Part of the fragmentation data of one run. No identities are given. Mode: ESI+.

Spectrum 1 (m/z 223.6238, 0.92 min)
* 129.1031[1000]
* 178.0865[497]
* 175.0913[438]
* 104.0542[368]
* 116.0692[252]
* 203.0880[230]
* 132.0793[202]
* 127.0856[188]
* 178.1359[135]
* 215.1251[134]
* 166.0885[132]
* 222.0931[113]
* 84.0840[108]
* 147.1091[88]
* 110.0708[80]
* 209.0961[74]
* 166.0669[68]
* 178.0171[60]

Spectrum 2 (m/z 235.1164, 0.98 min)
* 129.1051[1000]
* 220.0556[963]
* 120.0740[773]
* 206.1246[705]
* 192.0672[700]
* 233.1462[693]
* 227.1032[681]
* 190.1387[528]
* 174.0592[503]
* 94.0463[472]
* 228.1791[472]
* 217.0758[466]
* 219.1258[460]
* 132.0971[448]
* 181.1403[442]
* 120.0319[411]
* 172.0983[411]
* 188.1597[411]

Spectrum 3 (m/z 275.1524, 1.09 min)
* 187.1082[1000]
* 136.0759[952]
* 185.1302[227]
* 137.0817[130]
* 207.1108[125]
* 91.0536[105]
* 200.1387[94]
* 235.1097[93]
* 129.1018[91]
* 147.0459[89]
* 119.0497[74]
* 173.1289[73]
* 145.0607[56]
* 116.0724[55]
* 188.1111[47]
* 253.1312[44]
* 132.1058[42]
* 257.1506[42]

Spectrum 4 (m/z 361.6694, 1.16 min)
* 260.1962[1000]
* 243.1348[655]
* 242.1496[546]
* 138.0551[527]
* 359.2650[415]
* 256.1294[376]
* 277.0882[344]
* 215.1420[343]
* 129.1034[327]
* 343.1941[311]
* 213.0854[309]
* 189.0817[303]
* 361.6736[277]
* 197.0914[272]
* 284.1221[246]
* 326.1497[241]
* 261.2050[215]
* 327.1687[208]

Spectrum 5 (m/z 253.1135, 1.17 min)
* 166.0872[1000]
* 235.1111[263]
* 207.1125[210]
* 120.0814[203]
* 195.1106[124]
* 167.0848[97]
* 208.1157[82]
* 136.0782[61]
* 160.0786[45]
* 182.0788[37]
* 167.1186[37]
* 110.0731[33]
* 159.0962[31]
* 162.0902[29]
* 251.1495[29]
* 86.1023[28]
* 116.0720[27]
* 129.1080[26]

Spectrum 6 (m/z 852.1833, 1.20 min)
* 231.1700[1000]
* 622.0297[214]
* 229.1545[186]
* 232.1736[143]
* 230.1600[33]
* 86.0968[29]
* 623.0216[24]

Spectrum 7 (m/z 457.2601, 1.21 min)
* 231.1703[1000]
* 232.1746[121]
* 229.1549[112]
* 86.0968[58]

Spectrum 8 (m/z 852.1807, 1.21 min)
* 231.1704[1000]
* 622.0306[176]
* 232.1742[108]
* 229.1546[70]
* 623.0322[33]
* 86.0977[21]

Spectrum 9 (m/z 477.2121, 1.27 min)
* 477.2173[1000]
* 360.1401[559]
* 231.0971[502]
* 229.1200[497]
* 203.1012[350]
* 247.1280[350]
* 253.1177[236]
* 231.1709[192]
* 183.1116[179]
* 459.2139[127]
* 185.0954[109]
* 233.1535[109]
* 250.1211[104]
* 261.1476[103]
* 244.0993[102]
* 461.2207[86]
* 248.1303[82]
* 251.1036[78]

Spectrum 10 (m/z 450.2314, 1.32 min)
* 223.1080[1000]
* 330.2151[452]
* 166.0860[362]
* 228.1354[247]
* 224.1124[153]
* 177.1042[120]
* 331.2156[97]
* 211.1103[96]
* 120.0816[81]
* 175.1195[77]
* 312.1981[53]
* 167.0919[51]
* 448.2241[48]
* 158.0953[45]
* 332.1817[42]
* 229.1328[40]
* 414.2347[36]
* 288.2016[29]

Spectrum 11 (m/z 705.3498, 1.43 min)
* 501.2662[1000]
* 203.1035[439]
* 317.1455[231]
* 299.1725[202]
* 502.2671[190]
* 185.1249[88]
* 318.1469[69]
* 441.1982[50]
* 283.0907[49]
* 299.1380[39]
* 300.1778[36]
* 503.2741[36]
* 300.1237[35]
* 353.1862[34]
* 203.0656[27]
* 484.2444[27]
* 195.0722[27]
* 186.1296[24]

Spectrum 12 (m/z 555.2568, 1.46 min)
* 351.1754[1000]
* 231.1338[609]
* 189.1239[277]
* 352.1799[242]
* 267.1342[194]
* 348.1901[117]
* 188.0733[79]
* 190.1282[77]
* 205.0976[65]
* 315.1424[64]
* 232.1367[58]
* 128.1125[56]
* 269.1380[51]
* 173.1222[49]
* 298.1558[49]
* 523.1464[47]
* 255.1361[46]
* 489.2726[46]

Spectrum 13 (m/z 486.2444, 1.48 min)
* 245.1140[1000]
* 188.0719[355]
* 205.0960[188]
* 242.1496[178]
* 280.1339[159]
* 486.2511[137]
* 281.1107[128]
* 279.1352[128]
* 246.1148[77]
* 136.0738[64]
* 189.0735[59]
* 282.1135[58]
* 244.1564[55]
* 286.1763[40]
* 484.2379[40]
* 247.1250[38]
* 170.0649[37]
* 181.0932[37]

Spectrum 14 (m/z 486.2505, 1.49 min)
* 245.1141[1000]
* 246.1154[157]
* 242.1486[121]
* 188.0737[102]
* 279.1330[94]
* 205.0975[73]
* 281.1146[67]
* 280.1400[48]
* 86.0967[40]
* 131.1197[37]
* 208.0998[32]
* 136.0757[29]
* 244.1582[29]
* 244.1770[28]
* 246.1438[25]
* 282.1119[22]
* 242.1174[21]
* 305.1521[21]

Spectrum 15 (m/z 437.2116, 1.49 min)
* 203.1031[1000]
* 437.2096[596]
* 110.0739[122]
* 156.0779[120]
* 207.1140[110]
* 231.1757[61]
* 206.1067[54]
* 188.0770[44]
* 233.1464[42]
* 205.1062[42]
* 204.1036[41]
* 136.0791[38]
* 187.1074[34]
* 166.0619[33]
* 227.1135[30]
* 185.0508[28]
* 432.2404[26]
* 247.1568[26]

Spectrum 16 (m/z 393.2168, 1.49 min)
* 393.2223[1000]
* 357.2016[864]
* 230.1411[644]
* 309.1826[536]
* 375.2191[424]
* 205.0948[388]
* 164.1103[297]
* 206.1012[285]
* 188.0730[259]
* 376.2161[211]
* 196.1404[197]
* 310.1850[183]
* 245.1564[180]
* 339.1821[175]
* 244.1169[153]
* 226.1072[149]
* 231.1734[138]
* 231.1486[136]

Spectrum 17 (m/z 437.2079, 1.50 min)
* 203.1030[1000]
* 437.2120[961]
* 156.0776[155]
* 110.0700[115]
* 188.0723[92]
* 204.1101[64]
* 207.1119[56]
* 247.1553[44]
* 233.1541[38]
* 391.2126[38]
* 205.0964[36]
* 235.1105[36]
* 206.0973[35]
* 231.1688[35]
* 271.1021[34]
* 318.1678[33]
* 83.0636[30]
* 120.0761[30]

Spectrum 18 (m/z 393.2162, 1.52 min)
* 393.2193[1000]
* 357.2019[855]
* 309.1806[583]
* 375.2072[536]
* 205.0968[294]
* 230.1407[274]
* 188.0681[236]
* 358.2090[191]
* 164.1094[175]
* 376.2130[116]
* 244.1179[113]
* 339.1931[104]
* 183.0864[91]
* 191.0855[88]
* 196.1064[87]
* 391.2068[87]
* 265.1314[86]
* 196.1353[80]

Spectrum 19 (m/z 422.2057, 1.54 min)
* 302.1707[1000]
* 205.0990[467]
* 188.0707[284]
* 260.1606[274]
* 404.2055[215]
* 303.1746[164]
* 147.0774[151]
* 338.1708[126]
* 386.1966[126]
* 130.0498[110]
* 189.0803[103]
* 230.1393[90]
* 206.1049[85]
* 405.2112[80]
* 128.1078[70]
* 368.1853[67]
* 239.1421[53]
* 164.1077[51]

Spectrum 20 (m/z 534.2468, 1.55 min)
* 205.0968[1000]
* 188.0706[640]
* 206.0972[119]
* 330.1678[96]
* 534.2528[74]
* 189.0746[56]
* 234.1065[37]
* 332.2173[36]
* 329.1908[35]
* 213.1628[31]
* 133.0628[30]
* 332.1694[28]
* 333.1153[28]
* 223.1075[27]
* 229.1270[25]
* 532.2746[24]
* 102.0531[24]
* 219.1126[23]

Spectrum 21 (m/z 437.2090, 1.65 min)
* 437.2135[1000]
* 156.0776[233]
* 110.0714[118]
* 203.1012[31]
* 391.2127[23]
* 157.0811[16]
* 111.0758[15]
* 166.0624[15]
* 419.2034[15]
* 86.0965[14]
* 269.1583[14]
* 169.0612[12]
* 247.1588[11]
* 148.0602[9]
* 201.1256[9]
* 251.1523[9]
* 254.1420[8]
* 375.2071[8]

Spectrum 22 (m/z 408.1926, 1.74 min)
* 229.1181[1000]
* 289.1394[561]
* 288.1561[470]
* 271.1284[394]
* 408.1866[334]
* 183.1163[280]
* 246.1443[253]
* 247.1331[210]
* 391.1639[201]
* 230.1172[158]
* 225.1227[150]
* 325.1421[146]
* 212.0936[144]
* 245.1102[142]
* 187.1064[132]
* 231.1688[93]
* 252.1331[82]
* 129.1022[79]

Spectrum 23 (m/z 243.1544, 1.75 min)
* 86.0972[1000]
* 102.0583[759]
* 130.0575[709]
* 131.1180[694]
* 225.1237[533]
* 185.1638[462]
* 213.1275[422]
* 243.1542[402]
* 132.1064[357]
* 112.0923[352]
* 120.0823[342]
* 110.0357[337]
* 168.0565[337]
* 129.1019[327]
* 198.1659[317]
* 115.0919[312]
* 197.1230[307]
* 111.0419[302]

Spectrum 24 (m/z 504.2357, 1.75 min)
* 244.1303[1000]
* 504.2409[484]
* 203.1036[268]
* 501.2695[232]
* 185.1296[154]
* 299.1733[149]
* 317.1404[112]
* 502.2671[92]
* 245.1341[87]
* 279.1274[86]
* 159.0966[84]
* 276.1355[72]
* 233.1288[68]
* 261.1187[68]
* 227.1047[65]
* 244.0924[62]
* 502.2267[56]
* 187.1109[54]

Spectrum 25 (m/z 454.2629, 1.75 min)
* 229.1181[1000]
* 454.2666[650]
* 229.1562[347]
* 211.1085[251]
* 215.1402[215]
* 228.1363[200]
* 183.1129[162]
* 129.1055[81]
* 452.2602[57]
* 278.8618[44]
* 383.2494[44]
* 172.1710[42]
* 201.1224[41]
* 451.2473[41]
* 341.1876[41]
* 171.0719[39]
* 180.0731[38]
* 240.1324[35]

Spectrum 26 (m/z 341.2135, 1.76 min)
* 341.2177[1000]
* 244.1666[242]
* 205.0967[195]
* 211.1017[143]
* 229.1131[94]
* 235.0152[82]
* 165.1012[78]
* 102.0502[77]
* 127.0415[71]
* 313.2120[71]
* 242.0853[68]
* 141.0980[65]
* 284.1527[65]
* 206.0909[64]
* 295.1656[62]
* 97.0313[61]
* 183.1106[60]
* 227.1176[60]

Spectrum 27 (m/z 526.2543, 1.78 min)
* 526.2618[1000]
* 341.2204[649]
* 244.1662[278]
* 227.1100[251]
* 342.2207[216]
* 110.0730[95]
* 183.1109[93]
* 297.1641[89]
* 300.1559[88]
* 244.1330[78]
* 185.1290[75]
* 437.2146[73]
* 397.2046[72]
* 524.2676[70]
* 226.1551[61]
* 481.1837[57]
* 245.1708[55]
* 187.0763[54]

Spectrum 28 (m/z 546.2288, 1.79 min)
* 203.1024[1000]
* 318.1646[279]
* 332.1417[147]
* 132.1030[99]
* 286.1790[88]
* 316.1911[81]
* 320.1770[80]
* 344.1494[79]
* 204.1069[75]
* 300.1575[67]
* 245.0780[66]
* 544.3433[62]
* 189.1275[60]
* 227.0645[59]
* 187.0694[57]
* 254.1513[56]
* 189.1006[51]
* 229.1218[49]

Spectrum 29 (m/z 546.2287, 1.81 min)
* 203.1036[1000]
* 245.0784[242]
* 318.1635[196]
* 332.1446[183]
* 229.1190[141]
* 300.1518[97]
* 320.1758[91]
* 204.1080[91]
* 286.1789[82]
* 319.1683[79]
* 344.1411[73]
* 302.1699[71]
* 282.1399[60]
* 512.2435[45]
* 102.0568[44]
* 229.1528[43]
* 185.0957[42]
* 189.1229[41]

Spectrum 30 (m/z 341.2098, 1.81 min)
* 244.1635[1000]
* 130.0887[890]
* 245.1654[641]
* 132.1048[510]
* 183.1116[453]
* 284.1388[427]
* 278.1632[375]
* 188.0667[365]
* 259.1293[359]
* 226.1499[354]
* 211.1370[344]
* 303.1810[344]
* 330.1625[344]
* 127.0874[333]
* 148.1165[328]
* 201.1152[328]
* 227.1066[318]
* 251.0770[318]

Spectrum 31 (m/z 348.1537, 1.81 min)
* 116.0705[1000]
* 233.0956[993]
* 205.1013[701]
* 201.1245[478]
* 217.0826[229]
* 157.0971[199]
* 229.1178[199]
* 234.0987[194]
* 118.0844[174]
* 183.1136[169]
* 215.1418[145]
* 205.0665[134]
* 247.1103[119]
* 346.1914[115]
* 275.0999[111]
* 136.0657[106]
* 235.1013[103]
* 184.1046[99]

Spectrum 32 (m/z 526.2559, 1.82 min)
* 341.2185[1000]
* 526.2617[975]
* 244.1673[538]
* 227.1180[322]
* 295.1649[321]
* 187.0732[204]
* 342.2228[193]
* 110.0709[176]
* 296.1723[114]
* 397.2213[111]
* 300.1525[105]
* 169.0553[95]
* 391.2170[81]
* 508.2258[70]
* 229.1228[68]
* 228.1093[67]
* 201.1195[66]
* 261.0901[62]

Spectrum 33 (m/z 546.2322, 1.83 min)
* 203.1029[1000]
* 318.1676[200]
* 332.1470[154]
* 344.1448[122]
* 204.1064[122]
* 245.0814[113]
* 320.1747[102]
* 227.0633[80]
* 300.1546[72]
* 217.1356[54]
* 528.2319[51]
* 116.0703[48]
* 302.1642[48]
* 173.0921[47]
* 431.1733[47]
* 319.1738[46]
* 217.0870[44]
* 526.2582[42]

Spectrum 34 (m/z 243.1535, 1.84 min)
* 147.1154[1000]
* 243.1539[852]
* 208.1031[679]
* 180.1153[488]
* 185.1617[463]
* 130.0375[451]
* 88.0353[414]
* 86.0775[401]
* 214.1509[401]
* 181.0592[352]
* 217.1297[352]
* 130.0848[346]
* 210.0987[327]
* 198.0919[296]
* 86.0920[284]
* 211.1417[284]
* 205.0592[278]
* 156.0765[265]

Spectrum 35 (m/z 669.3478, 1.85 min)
* 669.3575[1000]
* 129.1015[185]
* 197.1299[95]
* 302.1674[89]
* 169.1337[76]
* 240.1322[73]
* 536.3261[66]
* 430.2787[59]
* 351.1639[54]
* 465.2451[53]
* 564.3206[52]
* 448.1943[41]
* 241.0816[40]
* 442.2683[39]
* 352.1681[35]
* 267.1067[34]
* 317.1525[34]
* 408.1969[33]

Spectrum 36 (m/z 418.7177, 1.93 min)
* 418.7232[1000]
* 127.0858[781]
* 155.0834[640]
* 226.1214[626]
* 110.0746[408]
* 185.1257[352]
* 157.1382[295]
* 255.1439[289]
* 283.1399[279]
* 312.1683[272]
* 329.1957[251]
* 186.1270[244]
* 243.1119[212]
* 256.1396[212]
* 229.1180[195]
* 173.1268[189]
* 261.0890[186]
* 416.2434[183]

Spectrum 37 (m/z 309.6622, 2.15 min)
* 177.1023[1000]
* 205.0967[341]
* 244.1666[236]
* 120.0821[215]
* 301.1871[160]
* 178.1055[86]
* 171.0785[86]
* 206.1002[65]
* 166.0862[59]
* 226.1537[52]
* 147.1105[50]
* 130.0536[38]
* 129.1033[36]
* 303.1967[36]
* 156.0757[34]
* 121.0820[32]
* 155.0798[32]
* 268.1255[30]

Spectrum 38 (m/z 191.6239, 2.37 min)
* 110.0724[1000]
* 86.0965[414]
* 115.0904[63]
* 178.1351[59]
* 112.0891[49]
* 95.0609[48]
* 156.0773[43]
* 166.0616[41]
* 140.0752[23]

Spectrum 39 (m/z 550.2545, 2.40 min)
* 532.2509[1000]
* 227.1150[529]
* 110.0714[403]
* 215.1384[340]
* 533.2533[237]
* 547.3068[160]
* 443.2010[153]
* 415.2071[141]
* 193.0611[127]
* 455.2202[125]
* 341.1803[115]
* 244.1255[92]
* 234.1101[90]
* 548.2925[88]
* 461.2100[84]
* 444.2175[83]
* 288.1911[67]
* 165.0653[64]

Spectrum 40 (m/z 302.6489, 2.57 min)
* 116.0713[1000]
* 261.1246[302]
* 227.1041[249]
* 233.1283[217]
* 169.1332[195]
* 136.0759[164]
* 197.1282[126]
* 102.0570[88]
* 262.1301[79]
* 285.1243[77]
* 159.0936[65]
* 234.1314[48]
* 119.0509[47]
* 286.1269[39]
* 84.0416[37]
* 117.0735[37]
* 228.1093[35]
* 132.1034[33]

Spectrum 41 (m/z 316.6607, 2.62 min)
* 302.1487[1000]
* 175.0896[756]
* 303.1543[267]
* 127.0872[257]
* 188.0717[225]
* 284.1230[216]
* 203.0866[195]
* 205.0959[149]
* 86.0964[140]
* 129.1030[131]
* 254.1501[116]
* 176.0926[82]
* 226.1530[80]
* 159.0901[75]
* 285.1208[60]
* 256.1487[55]
* 132.1020[54]
* 260.1442[48]

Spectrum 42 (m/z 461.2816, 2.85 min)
* 229.1546[1000]
* 461.2870[806]
* 251.1514[502]
* 223.1551[318]
* 110.0720[155]
* 230.1567[130]
* 263.1407[113]
* 459.2653[112]
* 183.1518[77]
* 178.1336[63]
* 252.1569[61]
* 133.0883[57]
* 211.1420[46]
* 245.1328[46]
* 205.1013[43]
* 217.1342[43]
* 433.2973[41]
* 235.1488[36]

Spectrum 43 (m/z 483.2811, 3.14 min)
* 215.1388[1000]
* 211.1455[137]
* 216.1427[114]
* 316.1863[111]
* 183.1488[101]
* 308.1963[69]
* 421.2777[41]
* 474.2827[38]
* 483.2871[36]
* 391.2352[35]
* 195.1142[30]
* 409.2455[27]
* 474.7838[27]
* 426.2678[26]
* 317.1872[25]
* 294.1807[24]
* 230.1133[23]
* 424.7440[21]

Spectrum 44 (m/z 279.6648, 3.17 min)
* 120.0803[1000]
* 166.0859[936]
* 199.1453[783]
* 171.1496[511]
* 263.1372[274]
* 197.1276[211]
* 169.1335[181]
* 200.1455[140]
* 121.0863[125]
* 167.1186[124]
* 182.1174[122]
* 264.1392[101]
* 167.0874[99]
* 195.1132[96]
* 103.0527[87]
* 183.1285[78]
* 172.1540[73]
* 180.0996[60]

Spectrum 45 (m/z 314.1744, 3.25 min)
* 245.1299[1000]
* 217.1340[842]
* 229.1499[218]
* 302.1528[201]
* 86.0963[158]
* 246.1337[157]
* 155.0818[146]
* 120.0828[114]
* 218.1385[89]
* 230.1564[66]
* 303.1485[43]
* 257.1231[40]
* 126.0545[35]
* 127.0888[32]
* 247.1456[32]
* 110.0713[31]
* 284.1356[30]
* 156.0929[27]

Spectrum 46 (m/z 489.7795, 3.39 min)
* 326.2070[1000]
* 229.1544[460]
* 453.2459[214]
* 173.1289[210]
* 340.1625[183]
* 226.1194[171]
* 327.2097[161]
* 201.1235[138]
* 230.1585[109]
* 116.0714[82]
* 454.2498[43]
* 425.2466[38]
* 341.1693[36]
* 198.1241[36]
* 243.1080[29]
* 198.0902[26]
* 323.1288[26]
* 174.1334[24]

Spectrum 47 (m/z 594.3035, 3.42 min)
* 245.1142[1000]
* 317.1454[503]
* 337.2247[126]
* 217.1322[111]
* 229.1552[104]
* 365.2188[92]
* 215.1377[86]
* 507.2584[82]
* 263.1375[81]
* 583.3190[76]
* 212.1023[74]
* 318.1451[71]
* 300.1197[70]
* 220.0934[68]
* 342.1801[63]
* 235.1418[61]
* 252.1334[61]
* 246.1203[59]

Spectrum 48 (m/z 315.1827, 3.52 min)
* 118.0830[1000]
* 155.0840[882]
* 284.1390[668]
* 256.1498[554]
* 302.1432[554]
* 200.0684[522]
* 86.0993[443]
* 127.0882[415]
* 223.1472[346]
* 274.1544[346]
* 245.1187[332]
* 217.1320[329]
* 120.0826[270]
* 299.1074[239]
* 221.1351[235]
* 195.1492[232]
* 232.1777[225]
* 185.1036[218]

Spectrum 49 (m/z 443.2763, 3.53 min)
* 116.0715[1000]
* 348.1999[237]
* 251.1507[212]
* 229.1526[139]
* 211.1469[127]
* 197.1265[107]
* 201.1238[101]
* 110.0756[93]
* 419.2789[93]
* 117.0747[90]
* 244.1330[87]
* 392.2284[80]
* 86.0983[79]
* 212.1010[75]
* 233.1354[75]
* 213.1615[74]
* 349.2079[71]
* 261.1284[70]

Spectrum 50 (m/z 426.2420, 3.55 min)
* 229.1552[1000]
* 230.1595[172]
* 293.1606[115]
* 236.1032[80]
* 215.1384[69]
* 272.1233[67]
* 254.1133[64]
* 377.1824[53]
* 247.1553[52]
* 183.1475[45]
* 413.1967[45]
* 264.0972[44]
* 360.7022[42]
* 251.1498[42]
* 116.0721[40]
* 275.1530[35]
* 86.0982[32]
* 349.1956[32]

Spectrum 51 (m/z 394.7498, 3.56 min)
* 229.1552[1000]
* 237.1346[362]
* 350.2171[252]
* 230.1598[170]
* 376.1943[141]
* 166.0607[103]
* 116.0709[100]
* 183.1462[80]
* 351.2194[78]
* 209.1392[76]
* 238.1380[73]
* 220.1093[67]
* 86.0984[63]
* 110.0717[54]
* 245.1257[53]
* 286.1732[40]
* 251.1456[39]
* 279.1348[39]

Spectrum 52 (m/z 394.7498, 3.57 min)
* 229.1550[1000]
* 237.1355[295]
* 350.2184[238]
* 230.1580[180]
* 376.1991[164]
* 166.0608[132]
* 116.0724[104]
* 220.1118[88]
* 251.1510[72]
* 209.1400[70]
* 245.1248[64]
* 233.1316[45]
* 217.1343[43]
* 261.1306[43]
* 118.0848[38]
* 197.1305[37]
* 279.1348[35]
* 223.1553[32]

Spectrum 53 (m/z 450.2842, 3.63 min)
* 116.0711[1000]
* 229.1535[175]
* 215.1460[155]
* 183.1495[93]
* 86.0995[89]
* 348.2020[86]
* 211.1391[84]
* 244.1314[82]
* 223.1577[75]
* 117.0714[70]
* 392.2318[69]
* 392.7544[66]
* 251.1487[65]
* 120.0634[63]
* 324.2296[58]
* 279.1377[56]
* 237.1277[55]
* 199.1453[54]

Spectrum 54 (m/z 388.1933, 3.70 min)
* 171.1488[1000]
* 199.1446[349]
* 177.1023[332]
* 230.1540[291]
* 245.1288[284]
* 282.0702[284]
* 335.1883[277]
* 197.1251[274]
* 213.1269[247]
* 132.1032[226]
* 166.0885[216]
* 158.0594[209]
* 386.1750[209]
* 234.0654[205]
* 195.0009[202]
* 183.0409[195]
* 229.1509[195]
* 267.0794[192]

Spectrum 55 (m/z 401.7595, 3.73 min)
* 229.1555[1000]
* 251.1492[331]
* 364.2357[172]
* 230.1558[120]
* 249.0992[100]
* 211.1469[87]
* 116.0694[70]
* 178.1368[68]
* 376.1978[59]
* 231.1682[57]
* 235.1459[57]
* 183.1489[51]
* 374.2058[49]
* 234.1245[47]
* 261.1331[46]
* 310.2145[44]
* 263.1356[43]
* 132.1010[41]

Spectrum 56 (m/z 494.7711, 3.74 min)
* 229.1555[1000]
* 199.1450[547]
* 383.2259[544]
* 245.1303[431]
* 362.2088[302]
* 116.0717[291]
* 183.1493[222]
* 171.1484[216]
* 286.1792[186]
* 377.1866[172]
* 408.1803[161]
* 399.2076[154]
* 217.1326[147]
* 120.0802[136]
* 230.1579[134]
* 400.2091[134]
* 136.0772[130]
* 200.1517[127]

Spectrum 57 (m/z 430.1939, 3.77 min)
* 229.1538[1000]
* 299.1064[553]
* 230.1573[146]
* 116.0715[94]
* 174.0549[92]
* 227.1519[76]
* 202.0561[56]
* 271.1115[49]
* 298.1774[39]
* 301.1014[38]
* 300.1072[36]
* 342.1729[31]
* 412.1813[30]
* 86.0972[30]
* 326.2057[29]
* 118.0872[27]
* 316.1594[26]
* 215.1322[24]

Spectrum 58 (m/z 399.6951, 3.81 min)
* 116.0714[1000]
* 362.1830[148]
* 229.1562[135]
* 233.1277[130]
* 136.0767[118]
* 261.1217[105]
* 175.1075[84]
* 264.1241[83]
* 110.0722[74]
* 117.0740[71]
* 211.1439[64]
* 85.0279[63]
* 369.1810[62]
* 162.0891[59]
* 282.1336[57]
* 359.2075[55]
* 275.1733[54]
* 120.0845[53]

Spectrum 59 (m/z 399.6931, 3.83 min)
* 116.0703[1000]
* 175.1041[156]
* 261.1577[109]
* 233.1284[107]
* 162.0958[97]
* 303.1659[79]
* 264.1207[74]
* 362.1817[70]
* 359.1953[67]
* 288.1857[59]
* 303.1292[55]
* 234.1684[49]
* 379.1940[49]
* 110.0702[47]
* 397.2089[46]
* 127.0427[44]
* 378.1976[43]
* 166.0831[42]

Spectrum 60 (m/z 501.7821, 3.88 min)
* 229.1555[1000]
* 383.2292[565]
* 185.1650[394]
* 213.1606[311]
* 245.1282[266]
* 376.2260[234]
* 286.1764[228]
* 230.1557[172]
* 384.2325[160]
* 136.0747[123]
* 217.1338[107]
* 399.1992[87]
* 261.1248[87]
* 116.0719[83]
* 214.1621[72]
* 377.2273[65]
* 302.1504[65]
* 244.1296[62]

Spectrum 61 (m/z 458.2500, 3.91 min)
* 229.1543[1000]
* 289.1535[708]
* 245.1313[542]
* 217.1310[507]
* 261.1586[476]
* 116.0701[344]
* 399.1995[332]
* 400.2057[261]
* 262.1574[242]
* 287.1161[230]
* 118.0847[228]
* 166.0852[206]
* 383.2368[206]
* 230.1570[194]
* 364.2379[187]
* 316.1563[171]
* 456.7160[166]
* 212.0534[163]

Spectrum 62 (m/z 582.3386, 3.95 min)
* 244.1295[1000]
* 245.1288[184]
* 553.3364[136]
* 229.1575[106]
* 440.2486[78]
* 183.1487[78]
* 310.2114[62]
* 554.3329[62]
* 211.1426[58]
* 302.1512[54]
* 147.0764[53]
* 227.1002[52]
* 155.0839[47]
* 399.2026[30]
* 209.1307[24]
* 582.3307[23]
* 215.1378[23]
* 184.1507[22]

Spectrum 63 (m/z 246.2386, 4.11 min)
* 182.0802[1000]
* 228.2430[446]
* 157.0995[415]
* 184.2038[383]
* 219.1467[149]

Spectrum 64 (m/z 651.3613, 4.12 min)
* 244.1300[1000]
* 229.1539[178]
* 245.1257[136]
* 383.2303[66]
* 309.1786[63]
* 200.1388[50]
* 215.1402[46]
* 183.1523[45]
* 217.1316[43]
* 310.2088[40]
* 230.1190[39]
* 344.1797[38]
* 116.0724[36]
* 440.2520[34]
* 399.1972[31]
* 246.1360[30]
* 230.1568[29]
* 310.1795[29]

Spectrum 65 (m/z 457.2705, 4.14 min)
* 229.1542[1000]
* 362.1820[122]
* 230.1602[91]
* 312.1926[74]
* 334.1880[61]
* 455.2160[59]
* 110.0685[59]
* 311.1971[51]
* 196.0552[50]
* 447.2890[45]
* 454.2046[45]
* 311.1345[42]
* 155.1463[39]
* 209.0834[39]
* 259.1234[39]
* 120.0807[37]
* 363.1938[37]
* 183.1637[37]

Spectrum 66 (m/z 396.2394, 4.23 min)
* 229.1549[1000]
* 212.1180[287]
* 230.1565[177]
* 353.1955[145]
* 325.2015[79]
* 195.0897[57]
* 183.1530[56]
* 280.1805[50]
* 354.1873[49]
* 185.1059[47]
* 240.1190[46]
* 211.1441[41]
* 185.1380[40]
* 148.0608[35]
* 353.1429[35]
* 330.6859[29]
* 331.1719[29]
* 249.1346[28]

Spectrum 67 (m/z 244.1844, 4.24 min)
* 226.1801[1000]
* 163.1505[130]
* 167.1082[125]
* 207.1398[79]
* 225.1411[78]
* 227.1704[72]
* 143.0727[69]
* 204.1028[64]
* 238.2799[56]
* 114.0754[55]
* 114.8814[55]
* 180.1831[45]
* 185.0706[43]
* 200.1665[39]
* 227.1003[39]

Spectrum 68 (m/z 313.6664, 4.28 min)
* 116.0711[1000]
* 273.1328[971]
* 301.1274[667]
* 274.1366[292]
* 188.0419[219]
* 178.0669[196]
* 198.1501[192]
* 200.1660[183]
* 206.0627[177]
* 207.0558[171]
* 302.1313[158]
* 211.1456[137]
* 206.0095[126]
* 149.0619[120]
* 155.1098[101]
* 242.1330[100]
* 183.1485[86]
* 312.1060[80]

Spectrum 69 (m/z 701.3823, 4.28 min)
* 383.2292[1000]
* 229.1532[724]
* 611.3577[416]
* 612.3555[299]
* 183.1476[293]
* 384.2262[255]
* 627.3369[249]
* 245.1267[224]
* 120.0825[157]
* 211.1430[157]
* 252.1427[149]
* 286.1749[149]
* 628.3520[139]
* 583.3170[135]
* 155.0811[130]
* 244.1286[130]
* 458.2720[129]
* 284.1380[128]

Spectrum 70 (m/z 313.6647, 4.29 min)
* 273.1349[1000]
* 116.0715[834]
* 301.1302[723]
* 206.0567[260]
* 302.1354[122]
* 188.0477[113]
* 86.0991[112]
* 274.1400[107]
* 160.0492[91]
* 178.0576[87]
* 183.1495[80]
* 205.0699[61]
* 207.0586[59]
* 303.1371[57]
* 179.0614[39]
* 135.1117[35]
* 212.1537[35]
* 312.1310[35]

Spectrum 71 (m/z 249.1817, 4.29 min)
* 165.0905[1000]
* 208.1387[567]
* 179.1041[427]
* 221.1829[367]
* 131.0014[340]
* 221.1443[333]
* 137.0609[313]
* 206.1494[293]
* 247.1963[273]
* 162.0630[267]
* 191.0663[267]
* 135.9194[120]

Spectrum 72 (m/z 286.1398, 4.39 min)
* 286.1418[1000]
* 238.0934[142]
* 93.0710[87]
* 185.0742[68]
* 255.0993[61]
* 224.1748[59]
* 208.1724[58]
* 284.1030[58]
* 227.1767[55]
* 284.1358[54]
* 225.1082[51]
* 269.2769[45]
* 179.1045[38]

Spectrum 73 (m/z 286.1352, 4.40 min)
* 183.1348[1000]
* 121.1025[873]
* 214.0676[873]
* 216.0663[857]
* 239.1020[841]
* 116.0544[809]
* 251.1449[730]
* 284.0991[730]
* 169.1170[714]
* 283.1412[397]
* 241.0966[333]
* 196.1335[222]

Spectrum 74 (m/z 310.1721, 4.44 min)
* 310.1727[1000]
* 264.1689[365]
* 193.1001[141]
* 217.1246[108]
* 287.0812[82]
* 261.2235[80]
* 267.1888[74]
* 183.0832[66]
* 137.0744[64]
* 191.1571[64]
* 184.0651[54]
* 247.1704[54]
* 192.0651[50]
* 264.1250[45]
* 291.9298[43]
* 275.2034[40]
* 308.0905[39]
* 308.1592[36]

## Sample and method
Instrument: maXis
Preparation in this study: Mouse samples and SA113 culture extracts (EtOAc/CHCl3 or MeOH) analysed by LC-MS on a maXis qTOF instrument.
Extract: methanol
Run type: medium control
Strain: SA113
Project: Staphylococcus aureus SA113 - Mice atopic dermatitis experiments
